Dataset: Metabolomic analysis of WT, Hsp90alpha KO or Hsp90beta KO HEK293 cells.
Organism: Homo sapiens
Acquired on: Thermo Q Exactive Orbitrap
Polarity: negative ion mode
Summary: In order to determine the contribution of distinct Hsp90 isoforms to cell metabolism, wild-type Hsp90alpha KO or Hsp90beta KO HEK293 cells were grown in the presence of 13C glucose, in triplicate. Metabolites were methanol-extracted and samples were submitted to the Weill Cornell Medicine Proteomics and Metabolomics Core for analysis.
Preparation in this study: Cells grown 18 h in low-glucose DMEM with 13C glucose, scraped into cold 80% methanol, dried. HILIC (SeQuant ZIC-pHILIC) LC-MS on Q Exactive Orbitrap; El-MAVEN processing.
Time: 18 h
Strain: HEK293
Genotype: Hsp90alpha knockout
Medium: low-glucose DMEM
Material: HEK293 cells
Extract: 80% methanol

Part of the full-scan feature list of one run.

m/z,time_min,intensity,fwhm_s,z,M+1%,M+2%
128.039,8.30,7.2e5,15,-,-,-
138.020,8.32,3.6e6,9,-,-,-
151.026,8.32,1.3e6,17,1,6,-
130.039,8.32,7.9e5,15,1,8,-
87.009,8.36,8.9e5,32,1,6,-
89.024,8.38,2.7e7,11,-,-,-
297.070,8.38,1.3e6,11,1,10,3
177.040,8.40,1.2e6,198,-,-,-
92.975,8.40,4.9e5,46,-,-,-
115.040,8.44,8.7e5,28,-,-,-
92.034,8.46,8.9e6,15,-,-,-
146.082,8.52,5.1e5,12,-,-,-
220.119,8.54,1.3e6,12,1,11,-
101.024,8.54,7.0e5,15,-,-,-
308.099,8.59,9.0e5,13,1,12,-
187.072,8.59,5.7e5,15,1,8,-
222.135,8.63,8.9e5,7,1,12,-
331.091,8.65,4.7e5,16,1,17,-
326.109,8.67,1.0e6,16,1,15,4
179.056,8.67,8.7e5,20,1,21,14
215.033,8.67,7.6e5,26,1,6,31
180.067,8.69,2.9e7,16,1,10,1
383.122,8.69,1.6e6,11,1,20,3
262.070,8.69,1.4e6,23,-,-,-
101.024,8.69,7.4e5,4,-,-,-
177.040,8.73,1.2e6,7,-,-,-
349.102,8.73,9.1e5,13,1,16,-
74.025,8.73,4.8e5,15,-,-,-
146.046,8.75,3.5e7,16,1,0,2
147.049,8.75,2.0e6,15,1,12,8
315.081,8.75,1.5e6,11,1,11,4
116.035,8.75,1.1e6,21,1,5,-
231.023,8.75,1.0e6,13,1,6,-
293.099,8.75,4.7e5,10,1,13,-
112.986,8.79,1.5e6,87,-,-,-
228.049,8.79,6.4e5,16,1,8,-
92.035,8.81,5.2e6,6,-,-,-
87.009,8.81,7.9e5,61,-,-,-
101.024,8.81,7.3e5,57,-,-,-
217.003,8.87,2.0e6,168,1,7,-
92.034,8.91,4.6e6,18,-,-,-
201.026,8.91,7.6e5,162,-,-,-
230.103,8.98,8.3e5,19,1,11,-
157.037,9.00,2.3e6,15,1,5,-
187.092,9.06,2.3e6,14,-,-,-
223.069,9.06,8.8e5,14,-,-,-
181.072,9.11,3.8e6,18,1,7,1
217.048,9.11,1.4e6,19,1,7,34
383.114,9.21,1.2e6,15,1,15,7
89.024,9.30,8.3e6,31,-,-,-
246.042,9.32,7.2e5,13,1,7,6
164.039,9.34,3.1e6,14,1,6,4
181.029,9.34,6.1e5,13,1,5,5
141.017,9.38,5.2e6,316,1,5,2
221.053,9.43,4.4e6,13,-,-,-
223.050,9.43,1.4e6,13,-,-,-
92.034,9.45,3.8e6,10,-,-,-
350.122,9.45,7.2e5,14,1,5,5
248.072,9.45,5.8e5,15,-,-,-
118.041,9.47,5.1e5,20,-,-,-
212.065,9.49,1.3e6,11,1,8,-
245.097,9.51,7.4e5,39,-,-,-
149.045,9.51,6.3e5,12,1,5,-
88.040,9.53,6.9e6,5,-,-,-
177.040,9.53,1.2e6,58,-,-,-
316.117,9.55,2.9e6,14,1,11,2
316.134,9.55,1.1e6,10,1,5,-
242.080,9.55,6.5e5,14,1,9,-
130.051,9.57,5.5e6,13,1,6,-
283.114,9.57,2.8e6,16,1,9,-
387.165,9.57,1.4e6,12,1,12,3
139.985,9.57,4.9e5,16,-,-,-
316.145,9.59,1.9e6,20,-,-,-
88.040,9.61,1.4e7,6,-,-,-
92.035,9.61,3.5e6,7,-,-,-
130.062,9.63,2.4e7,14,1,5,-
261.132,9.65,2.1e6,12,1,9,-
392.201,9.65,9.3e5,12,1,15,-
135.030,9.65,5.9e5,4,-,-,-
112.052,9.67,4.9e5,12,-,-,-
154.062,9.69,1.6e7,5,-,-,-
138.020,9.69,3.5e6,5,-,-,-
127.051,9.69,1.5e6,6,1,7,-
131.046,9.69,7.5e5,13,1,4,-
88.040,9.71,1.5e7,4,1,4,-
101.024,9.71,7.2e5,8,-,-,-
135.030,9.75,9.2e6,5,-,-,-
249.120,9.75,1.1e6,11,1,11,-
118.054,9.75,6.8e5,14,-,-,-
88.040,9.77,2.0e7,11,1,3,-
138.020,9.77,3.6e6,19,-,-,-
74.025,9.77,3.0e6,7,1,3,-
177.040,9.77,1.2e6,8,-,-,-
118.051,9.79,1.5e8,14,1,4,1
112.986,9.79,1.5e6,21,-,-,-
138.040,9.79,9.1e5,6,1,14,-
119.048,9.79,5.3e5,13,-,-,-
154.062,9.81,3.8e7,13,1,7,1
88.040,9.81,2.2e7,6,1,3,1
72.009,9.81,2.0e6,14,1,3,-
271.102,9.81,1.8e6,14,1,9,-
307.114,9.81,7.3e5,12,1,10,-
304.134,9.83,1.6e7,13,1,5,2
139.043,9.83,6.8e6,12,-,-,-
298.114,9.83,3.8e6,13,1,11,2
91.050,9.83,2.4e6,11,-,-,-
340.146,9.83,2.3e6,13,1,7,-
259.091,9.83,2.0e6,11,1,8,-
303.131,9.83,9.4e5,14,-,-,-
295.102,9.83,7.9e5,9,1,10,-
167.066,9.83,5.6e5,37,-,-,-
334.126,9.83,5.5e5,13,1,16,-
123.048,9.83,4.7e5,37,-,-,-
135.030,9.85,1.4e7,9,1,10,-
185.076,9.85,3.7e6,37,-,-,-
179.056,9.85,9.0e5,39,1,9,-
309.132,9.85,6.7e5,12,1,14,-
200.054,9.89,9.2e5,14,1,7,-
88.040,9.91,2.2e7,11,-,-,-
128.035,9.91,4.1e6,19,-,-,-
130.087,9.91,1.9e6,16,-,-,-
287.052,9.91,1.5e6,14,-,-,-
114.056,9.91,5.3e5,25,-,-,-
89.024,9.93,6.7e6,6,-,-,-
124.007,9.93,4.5e6,5,-,-,-
101.024,9.93,7.1e5,17,1,7,-
249.052,9.93,5.1e5,10,-,-,-
245.043,9.95,1.2e7,11,1,6,2
294.096,9.95,1.3e6,8,-,-,-
239.014,9.97,5.0e5,7,-,-,-
255.009,9.99,6.8e5,7,-,-,-
108.013,10.01,4.2e6,12,1,2,5
279.077,10.01,4.9e5,12,1,8,-
445.107,10.03,1.8e6,10,1,16,7
115.040,10.03,7.9e5,27,-,-,-
271.004,10.05,2.2e6,12,1,4,10
145.062,10.09,1.7e7,5,1,9,-
135.030,10.09,2.4e6,8,-,-,-
411.139,10.09,8.1e5,11,1,8,-
126.012,10.09,6.3e5,6,-,-,-
98.967,10.09,6.0e5,4,-,-,-
119.035,10.11,7.0e6,19,-,-,-
92.034,10.11,2.4e6,19,-,-,-
466.124,10.11,2.1e6,10,1,16,-
125.006,10.11,6.7e5,5,-,-,-
401.130,10.11,5.2e5,8,1,18,-
89.024,10.13,6.0e6,19,-,-,-
499.052,10.13,1.7e6,9,1,13,18
624.072,10.13,7.3e5,9,1,15,21
749.094,10.13,5.9e5,8,1,28,29
249.022,10.15,1.8e7,11,1,4,9
221.053,10.15,9.7e6,8,-,-,-
96.970,10.15,5.6e6,8,-,-,-
320.092,10.15,4.5e6,17,1,13,16
216.088,10.15,3.2e6,19,1,11,-
223.050,10.15,3.2e6,8,-,-,-
108.013,10.15,2.7e6,8,-,-,-
215.033,10.15,2.5e6,9,1,5,32
98.967,10.15,1.7e6,8,-,-,-
172.098,10.15,1.2e6,19,1,8,-
270.077,10.15,1.2e6,9,1,7,-
193.082,10.15,1.0e6,34,-,-,-
220.050,10.15,6.1e5,8,-,-,-
286.124,10.16,1.3e7,14,1,5,2
377.086,10.16,1.1e7,8,1,12,31
280.104,10.16,3.2e6,14,1,11,-
130.062,10.16,2.7e6,9,-,-,-
256.113,10.16,1.9e6,12,-,-,-
166.039,10.16,1.2e6,7,-,-,-
79.957,10.16,1.0e6,12,-,-,-
285.121,10.16,8.7e5,12,-,-,-
292.090,10.16,8.1e5,11,-,-,-
250.093,10.16,4.9e5,12,-,-,-
124.007,10.18,1.8e8,12,1,0,6
125.011,10.18,5.2e6,12,1,1,5
125.007,10.18,1.8e6,11,-,-,-
159.984,10.20,7.9e5,9,-,-,-
125.004,10.20,7.5e5,12,-,-,-
145.062,10.22,3.0e8,13,1,6,1
181.039,10.22,1.3e7,14,1,5,36
127.051,10.22,7.7e6,12,1,5,1
381.108,10.22,2.9e6,19,1,14,2
112.986,10.22,2.1e6,13,-,-,-
140.976,10.22,1.1e6,5,-,-,-
162.068,10.22,9.6e5,14,-,-,-
275.054,10.22,7.5e5,26,-,-,-
125.036,10.22,6.0e5,18,-,-,-
146.059,10.24,2.1e6,14,1,7,-
145.056,10.26,1.9e6,15,-,-,-
145.070,10.26,6.4e5,14,-,-,-
128.035,10.28,7.9e6,15,-,-,-
145.067,10.28,1.3e6,14,-,-,-
92.928,10.28,6.7e5,9,-,-,-
96.988,10.30,9.2e5,31,-,-,-
378.098,10.30,7.8e5,25,1,16,-
94.991,10.32,2.3e6,31,-,-,-
70.946,10.32,1.5e6,18,-,-,-
140.976,10.32,1.4e6,12,-,-,-
72.943,10.32,1.3e6,19,-,-,-
142.973,10.32,1.2e6,18,-,-,-
195.976,10.32,1.2e6,17,-,-,-
193.979,10.32,9.1e5,17,-,-,-
87.973,10.32,7.6e5,18,-,-,-
197.973,10.32,5.4e5,17,-,-,-
89.024,10.34,5.2e6,9,-,-,-
89.970,10.34,5.8e5,18,-,-,-
146.065,10.36,8.7e6,7,-,-,-
112.986,10.36,2.4e6,8,1,4,-
308.099,10.40,1.4e6,18,1,16,-
154.062,10.44,4.0e6,7,-,-,-
168.043,10.46,1.1e7,13,1,5,-
89.024,10.46,5.2e6,5,-,-,-
204.020,10.46,1.5e6,11,-,-,-
92.928,10.46,1.1e6,31,-,-,-
94.925,10.46,8.0e5,34,-,-,-
206.017,10.46,4.9e5,11,-,-,-
181.966,10.48,1.2e6,20,-,-,-
167.023,10.48,4.7e5,11,-,-,-
128.035,10.50,7.5e6,11,-,-,-
138.020,10.50,2.9e6,8,-,-,-
117.019,10.50,5.1e5,58,-,-,-
131.046,10.52,1.4e7,11,1,6,3
154.062,10.52,4.3e6,23,-,-,-
112.986,10.52,2.3e6,20,-,-,-
176.056,10.52,1.4e6,24,1,10,-
331.072,10.52,1.1e6,21,1,9,-
80.917,10.52,1.1e6,10,-,-,-
113.036,10.52,1.0e6,12,-,-,-
78.919,10.52,9.8e5,10,-,-,-
134.895,10.52,7.8e5,38,-,-,-
132.946,10.52,7.5e5,32,-,-,-
321.049,10.52,6.9e5,13,1,18,-
110.001,10.52,6.2e5,11,-,-,-
220.069,10.52,6.0e5,29,-,-,-
225.099,10.52,5.3e5,13,-,-,-
322.135,10.52,5.2e5,18,-,-,-
326.065,10.52,5.1e5,28,1,15,-
114.020,10.52,5.0e5,48,-,-,-
146.065,10.56,4.2e6,15,-,-,-
787.130,10.56,5.8e5,15,1,33,-
104.035,10.58,7.9e6,5,-,-,-
74.025,10.60,7.7e6,18,1,3,5
698.088,10.60,3.1e6,15,1,27,38
540.054,10.60,1.3e6,15,1,18,9
211.001,10.60,5.2e5,14,-,-,-
576.033,10.62,1.1e6,15,1,17,33
703.105,10.62,5.8e5,15,-,-,-
195.051,10.64,1.2e7,17,1,6,1
214.049,10.64,3.6e6,13,1,6,-
321.130,10.64,1.5e6,14,-,-,-
662.108,10.64,1.3e6,14,1,28,-
256.113,10.64,1.1e6,17,-,-,-
112.999,10.64,6.5e5,285,-,-,-
349.112,10.66,2.8e6,13,1,7,32
313.135,10.68,1.3e7,13,1,6,2
138.020,10.68,3.3e6,11,-,-,-
174.088,10.68,2.8e6,5,-,-,-
165.040,10.68,9.9e5,21,-,-,-
189.079,10.68,7.4e5,11,-,-,-
312.132,10.68,7.0e5,13,-,-,-
87.009,10.70,7.8e5,78,-,-,-
104.035,10.72,4.6e7,13,1,8,2
89.024,10.72,5.9e6,5,-,-,-
107.045,10.72,4.1e6,12,-,-,-
140.012,10.72,2.2e6,12,-,-,-
142.009,10.72,8.4e5,12,1,7,-
318.076,10.72,7.9e5,12,1,16,-
96.970,10.74,5.9e6,36,-,-,-
305.045,10.74,5.7e6,20,1,10,3
98.967,10.74,1.9e6,32,-,-,-
343.091,10.74,8.9e5,14,1,15,34
307.115,10.76,6.0e6,14,1,13,2
92.035,10.76,2.2e6,40,-,-,-
112.986,10.76,2.1e6,6,-,-,-
231.099,10.76,8.0e5,24,1,8,-
138.020,10.78,3.4e6,7,-,-,-
276.085,10.78,3.1e6,10,-,-,-
210.065,10.78,1.2e6,12,1,8,38
270.065,10.78,7.9e5,10,-,-,-
174.088,10.80,5.8e6,8,1,6,-
131.083,10.80,1.4e6,11,1,5,-
242.097,10.82,1.4e7,8,1,3,4
278.074,10.82,4.8e6,8,1,4,33
236.078,10.82,3.3e6,8,1,8,4
118.042,10.82,1.6e6,8,-,-,-
272.054,10.82,1.0e6,8,1,13,37
241.094,10.82,8.0e5,8,-,-,-
116.035,10.82,7.9e5,20,1,8,-
220.093,10.82,5.1e5,13,-,-,-
346.056,10.86,2.2e6,15,1,12,8
328.115,10.86,1.1e6,8,1,13,-
292.080,10.86,9.2e5,13,-,-,-
272.108,10.86,8.7e5,13,1,8,-
351.073,10.86,5.6e5,16,1,17,-
89.024,10.88,6.1e6,32,-,-,-
130.087,10.88,1.2e6,33,-,-,-
138.020,10.90,3.8e6,6,-,-,-
112.986,10.90,2.0e6,8,-,-,-
201.071,10.90,9.1e5,18,-,-,-
75.009,10.90,7.8e5,183,-,-,-
88.004,10.92,1.0e6,90,-,-,-
130.087,10.93,1.3e6,15,-,-,-
620.150,10.93,9.5e5,12,1,14,66
254.012,10.93,5.7e5,14,-,-,-
218.035,10.95,4.7e7,13,1,5,32
401.101,10.95,3.6e6,12,1,10,32
437.078,10.95,1.2e6,13,1,13,61
584.170,10.95,8.3e5,12,1,16,32
242.080,10.97,9.1e7,14,1,8,1
168.043,10.97,6.2e7,13,1,4,1
425.146,10.97,2.0e6,11,1,12,3
122.985,10.97,5.5e5,13,-,-,-
228.064,10.99,3.8e6,14,1,8,-
78.959,10.99,9.8e5,14,-,-,-
112.986,11.01,1.9e6,31,-,-,-
115.040,11.01,8.3e5,37,-,-,-
242.070,11.01,6.8e5,15,-,-,-
154.028,11.05,2.1e6,16,1,5,-
129.056,11.05,1.0e6,99,1,7,-
489.143,11.07,4.5e6,13,1,16,3
247.032,11.07,6.6e5,16,-,-,-
255.233,11.07,5.4e5,418,-,-,-
306.077,11.09,1.8e8,15,1,11,4
74.025,11.09,1.2e6,15,-,-,-
272.089,11.09,1.1e6,15,1,12,-
613.166,11.13,1.8e6,13,1,25,10
796.241,11.15,9.1e5,13,1,40,17
76.521,11.15,5.5e5,18,-,-,-
146.046,11.21,3.5e8,6,1,9,-
128.035,11.21,1.9e7,7,1,9,-
152.002,11.21,1.9e6,5,-,-,-
92.034,11.21,1.9e6,11,-,-,-
116.072,11.21,9.4e5,59,1,5,-
329.112,11.25,3.6e6,14,1,15,12
150.059,11.25,1.5e6,14,1,19,-
328.058,11.25,4.9e5,35,-,-,-
146.046,11.27,4.1e8,9,1,9,9
102.056,11.27,1.7e6,13,1,14,-
147.043,11.27,1.6e6,14,-,-,-
177.040,11.27,1.6e6,55,-,-,-
128.035,11.29,2.2e7,18,1,8,8
293.099,11.29,8.6e5,13,1,18,20
146.052,11.31,2.6e6,14,-,-,-
599.167,11.31,1.1e6,14,1,21,10
314.119,11.31,9.7e5,9,-,-,-
146.055,11.31,8.0e5,11,-,-,-
475.146,11.31,4.7e5,14,-,-,-
292.080,11.32,2.0e7,13,1,3,4
152.002,11.32,5.5e6,12,1,4,5
286.060,11.32,4.9e6,14,1,8,5
146.051,11.32,2.0e6,9,-,-,-
315.081,11.32,1.3e6,15,1,16,24
291.077,11.32,1.2e6,13,-,-,-
168.025,11.32,1.2e6,13,-,-,-
141.017,11.36,1.6e6,5,-,-,-
89.024,11.40,5.4e6,19,-,-,-
133.034,11.40,2.4e6,5,-,-,-
160.061,11.40,1.1e6,13,1,7,-
135.040,11.40,6.6e5,5,-,-,-
101.024,11.42,9.7e5,32,-,-,-
118.051,11.44,1.2e6,7,-,-,-
116.072,11.44,8.7e5,18,-,-,-
267.072,11.46,8.3e5,18,-,-,-
132.025,11.46,5.9e5,14,-,-,-
88.040,11.48,1.4e6,31,1,7,-
382.550,11.48,1.2e6,17,2,29,-
301.065,11.48,6.8e5,11,1,14,20
221.077,11.48,5.0e5,13,-,-,-
315.096,11.48,5.0e5,11,1,11,-
275.089,11.50,7.2e5,12,1,14,14
155.002,11.50,4.7e5,26,-,-,-
132.030,11.52,9.5e7,13,1,8,6
302.099,11.52,2.3e6,13,1,13,4
135.040,11.52,2.2e6,13,1,6,-
218.067,11.52,1.7e6,12,1,10,-
115.004,11.52,8.4e5,8,1,10,-
247.032,11.52,5.7e5,17,-,-,-
118.051,11.54,1.1e6,24,1,4,-
114.020,11.54,7.6e5,34,-,-,-
239.067,11.56,7.2e5,15,-,-,-
239.077,11.60,1.3e8,14,1,9,2
179.056,11.60,7.5e7,14,1,7,1
215.033,11.60,2.2e7,18,1,7,34
231.062,11.60,1.1e7,12,1,9,4
89.024,11.60,4.9e6,43,-,-,-
225.062,11.60,4.7e6,14,1,8,2
161.046,11.60,1.6e6,17,1,10,-
256.060,11.60,1.3e6,13,-,-,-
75.009,11.60,7.7e5,17,-,-,-
217.083,11.60,5.4e5,12,-,-,-
247.094,11.60,5.3e5,13,1,14,-
291.049,11.62,1.9e6,9,1,9,-
273.038,11.62,1.7e6,11,1,11,-
110.985,11.62,1.4e6,12,-,-,-
433.086,11.62,6.9e5,11,1,17,12
162.041,11.62,6.8e5,6,-,-,-
300.049,11.64,3.8e7,11,1,9,2
306.069,11.64,8.6e6,11,1,4,-
92.035,11.64,1.8e6,62,-,-,-
305.066,11.64,8.5e5,12,-,-,-
